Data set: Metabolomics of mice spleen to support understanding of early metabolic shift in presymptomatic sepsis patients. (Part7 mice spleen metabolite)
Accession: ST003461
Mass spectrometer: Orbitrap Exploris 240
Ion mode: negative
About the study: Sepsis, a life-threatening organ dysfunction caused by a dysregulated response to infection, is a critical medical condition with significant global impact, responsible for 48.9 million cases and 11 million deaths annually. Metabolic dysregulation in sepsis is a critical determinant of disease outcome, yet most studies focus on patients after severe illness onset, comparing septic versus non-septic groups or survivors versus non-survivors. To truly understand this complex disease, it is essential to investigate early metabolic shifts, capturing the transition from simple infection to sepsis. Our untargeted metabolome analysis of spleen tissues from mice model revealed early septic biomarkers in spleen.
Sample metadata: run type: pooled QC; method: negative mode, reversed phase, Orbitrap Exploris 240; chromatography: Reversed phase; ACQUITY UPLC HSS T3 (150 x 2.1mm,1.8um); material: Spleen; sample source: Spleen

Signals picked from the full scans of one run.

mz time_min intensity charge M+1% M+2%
347.832 0.05 1.0e5 - - -
349.829 0.06 8.9e4 - - -
157.899 0.09 9.0e4 - - -
203.886 0.11 1.2e5 - - -
234.924 0.11 6.9e4 - - -
167.928 0.12 3.6e5 - - -
205.840 0.12 2.8e5 - - -
207.837 0.12 2.7e5 - - -
201.889 0.12 1.6e5 - - -
169.925 0.12 1.2e5 - - -
163.847 0.12 1.1e5 - - -
159.897 0.12 6.2e4 - - -
134.875 0.13 2.2e5 - - -
133.907 0.13 1.2e5 - - -
161.850 0.13 1.1e5 - - -
209.834 0.13 9.2e4 - - -
150.983 0.13 9.1e4 - - -
123.878 0.13 6.8e4 - - -
177.957 0.16 4.9e5 - - -
219.952 0.17 6.7e4 - - -
133.907 0.18 1.1e5 - - -
656.715 0.20 2.6e5 1 28 13
184.957 0.20 7.6e4 - - -
348.859 0.22 2.8e5 - - -
511.793 0.22 2.4e5 1 27 7
465.787 0.22 2.3e5 1 29 -
232.931 0.22 7.6e4 - - -
188.941 0.22 5.8e4 - - -
98.907 0.23 3.7e5 - - -
180.900 0.23 3.4e5 - - -
144.943 0.23 1.7e5 - - -
494.790 0.23 1.6e5 1 25 43
100.905 0.23 1.2e5 - - -
349.868 0.23 1.2e5 - - -
102.934 0.23 1.1e5 - - -
554.720 0.23 9.8e4 1 16 44
274.859 0.23 9.8e4 - - -
362.875 0.23 9.7e4 1 24 -
453.786 0.23 9.4e4 1 18 -
328.828 0.23 9.2e4 - - -
